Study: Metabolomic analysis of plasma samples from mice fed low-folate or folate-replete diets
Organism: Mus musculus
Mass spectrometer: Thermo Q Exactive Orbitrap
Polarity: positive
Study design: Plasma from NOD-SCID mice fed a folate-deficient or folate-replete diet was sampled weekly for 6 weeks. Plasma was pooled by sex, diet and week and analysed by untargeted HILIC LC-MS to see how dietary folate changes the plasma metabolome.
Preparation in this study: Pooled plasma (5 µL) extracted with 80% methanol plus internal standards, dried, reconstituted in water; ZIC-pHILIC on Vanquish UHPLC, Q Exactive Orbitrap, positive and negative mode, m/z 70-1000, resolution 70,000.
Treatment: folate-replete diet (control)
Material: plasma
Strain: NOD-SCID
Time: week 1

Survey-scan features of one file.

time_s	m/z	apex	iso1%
556	229.118	5.0e6	10
556	151.048	3.6e6	-
556	152.032	1.9e6	-
557	147.076	2.6e8	6
557	185.032	1.2e6	-
559	130.045	2.0e6	-
560	147.072	2.0e6	-
560	147.123	1.2e6	-
561	130.050	3.4e8	0
561	84.044	2.5e7	4
561	131.053	1.9e7	2
561	101.071	8.3e6	6
561	135.102	5.6e6	-
561	171.076	5.4e6	-
561	148.073	2.3e6	-
561	147.083	2.0e6	-
561	147.070	1.8e6	-
561	762.243	1.5e6	45
561	147.029	1.2e6	-
561	743.641	1.1e6	-
562	190.119	1.6e6	-
562	708.277	1.4e6	-
562	676.219	1.2e6	-
563	708.374	1.2e6	-
563	708.182	1.2e6	-
568	126.022	5.6e7	2
568	251.036	1.8e6	-
569	360.149	1.4e6	-
571	133.061	5.6e6	-
571	176.103	1.4e6	-
573	126.103	1.2e6	-
574	365.105	2.9e6	12
576	144.982	5.7e6	-
580	146.980	2.4e6	-
580	227.114	1.3e6	-
583	219.098	4.9e6	9
583	599.614	1.3e6	95
585	234.077	6.8e6	7
585	204.134	1.4e6	-
587	250.051	2.0e6	-
587	76.039	1.3e6	-
588	106.050	9.8e6	4
589	118.061	8.9e6	-
589	110.057	1.7e6	-
595	148.060	8.3e6	6
595	154.074	7.2e6	-
595	136.064	2.9e6	-
596	159.076	1.4e8	6
596	176.103	1.2e8	6
596	198.085	2.9e7	7
596	184.073	1.2e7	6
596	113.071	6.8e6	6
596	115.087	2.1e6	-
596	373.180	1.6e6	-
596	177.100	1.3e6	-
596	141.066	1.3e6	-
596	114.055	1.2e6	-
597	214.059	3.5e6	8
597	116.071	2.3e6	-
597	70.065	1.5e6	-
597	133.097	1.3e6	-
597	249.108	1.2e6	-
604	162.076	6.5e6	8
604	144.066	3.5e6	7
607	139.055	2.1e6	-
611	243.109	1.5e6	-
612	104.107	2.3e7	-
612	235.913	1.2e6	-
615	286.151	1.4e6	15
620	104.107	8.4e7	0
620	276.119	1.2e7	11
620	105.110	4.7e6	5
620	298.101	1.7e6	12
621	212.043	2.7e6	-
623	305.145	2.5e6	11
623	205.082	2.2e6	8
628	233.915	1.3e6	-
637	235.092	2.0e6	9
638	250.051	1.6e6	-
640	263.013	1.7e6	-
640	245.038	1.3e6	-
641	241.031	5.7e6	6
642	249.045	1.4e6	-
644	276.155	3.7e6	11
646	262.103	1.7e6	-
660	144.982	5.1e6	-
672	337.171	3.1e6	14
677	144.982	4.8e6	-
679	175.144	1.3e6	11
682	254.161	1.5e6	-
686	203.150	1.2e7	8
686	703.573	1.2e6	-
691	221.149	2.0e6	-
693	427.094	6.9e6	15
693	449.077	1.2e6	18
699	304.161	9.6e6	10
699	370.073	2.6e6	14
701	276.155	5.7e6	13
720	234.077	2.0e6	8
724	619.165	1.5e6	21
725	613.157	1.3e6	26
733	189.160	3.5e6	7
740	788.610	2.6e6	-
744	787.601	5.1e6	-
744	812.612	1.8e6	44
750	215.016	3.2e6	-
751	160.076	3.3e6	12
753	191.139	7.6e6	9
755	116.071	8.8e6	5
757	133.097	1.1e7	6
757	115.087	2.1e6	-
761	189.135	1.3e6	-
764	137.071	2.5e6	-
774	161.128	5.6e6	6
774	130.086	1.2e6	-
785	234.077	2.7e6	9
810	169.095	3.5e6	-
810	191.077	1.6e6	8
812	130.086	5.2e7	7
812	137.103	2.3e6	-
812	129.102	2.3e6	7
813	147.113	6.6e7	0
813	84.081	5.4e6	5
813	148.116	4.2e6	2
816	155.127	3.0e6	-
844	158.092	2.2e6	-
844	130.097	1.7e6	-
845	175.119	1.3e8	7
845	197.101	2.0e6	8
848	176.116	1.9e6	-
849	185.127	1.5e7	-
874	189.135	1.2e6	8
1018	212.095	3.7e7	8
1051	250.051	1.8e6	8
1056	128.953	8.4e6	-
1057	234.077	6.6e6	7
1060	144.982	2.2e6	-
1067	128.991	1.2e6	-
1068	124.087	2.1e6	-
1069	128.915	1.6e6	-
1070	128.948	2.9e6	-
1071	760.791	1.2e6	-
1073	128.953	4.3e8	1
1073	234.917	1.0e8	3
1073	380.874	3.5e7	4
1073	552.810	1.4e7	7
1073	318.899	1.1e7	-
1073	658.773	7.2e6	8
1073	314.902	6.8e6	4
1073	592.802	6.6e6	-
1073	252.928	4.8e6	-
1073	614.809	4.3e6	9
1073	676.809	3.4e6	-
1073	157.083	2.9e6	-
1073	212.033	2.8e6	-
1073	698.764	2.4e6	9
1073	435.855	1.9e6	-
1073	738.810	1.8e6	15
1073	398.884	1.8e6	-
1073	782.773	1.6e6	-
1073	581.837	1.5e6	-
1073	605.792	1.5e6	-
1073	212.936	1.5e6	-
1073	623.827	1.4e6	-
1073	526.883	1.3e6	-
1073	634.819	1.2e6	-
1073	413.860	1.2e6	-
1073	603.819	1.1e6	-
1074	274.910	1.0e8	3
1074	340.881	5.6e7	4
1074	168.946	3.1e7	1
1074	446.846	2.7e7	5
1074	424.864	1.1e7	4
1074	402.882	9.8e6	6
1074	530.828	5.1e6	7
1074	296.918	5.0e6	4
1074	486.864	4.6e6	6
1074	570.846	4.4e6	8
1074	636.791	3.6e6	9
1074	354.895	2.6e6	-
1074	698.791	2.6e6	11
1074	720.773	2.3e6	10
1074	716.828	1.8e6	16
1074	822.792	1.6e6	-
1074	906.774	1.4e6	13
1074	804.757	1.4e6	14
1074	665.819	1.2e6	10
1074	550.838	1.2e6	-
1074	742.756	1.2e6	-
1075	486.838	1.5e7	6
1075	508.846	6.0e6	8
1075	358.892	5.2e6	-
1075	592.828	4.8e6	9
1075	464.882	3.7e6	-
1075	654.828	3.5e6	12
1075	420.866	3.4e6	-
1075	128.957	3.1e6	-
1075	764.736	2.6e6	-
1075	632.846	2.6e6	9
1075	548.865	2.1e6	8
1075	213.146	2.1e6	-
1075	499.827	2.0e6	-
1075	539.847	1.8e6	-
1075	466.841	1.5e6	-
1075	519.839	1.4e6	-
1075	128.913	1.4e6	-
1075	393.863	1.4e6	-
1075	561.828	1.2e6	-
1075	696.818	1.2e6	-
1076	208.938	7.3e6	-
1076	128.949	3.3e6	-
1076	128.949	2.3e6	-
1076	541.819	2.0e6	7
1076	380.899	1.6e6	-
1076	711.755	1.2e6	14
1083	166.975	1.2e6	-
1087	112.980	1.8e6	-
1090	324.908	1.4e6	4
1091	258.936	2.1e6	-
1093	112.980	3.0e6	-
1095	250.891	1.2e6	-
1096	144.982	2.2e6	4
1098	144.927	1.2e7	1
1099	78.956	1.1e6	-
1103	160.901	1.1e7	1
1105	250.051	1.0e7	8
1105	176.875	6.5e6	1
1105	94.930	3.0e6	-
1107	243.980	1.7e6	5
1144	128.953	2.6e6	-
1189	128.953	1.9e6	-
1197	213.098	3.4e6	-
1199	171.113	1.3e6	-
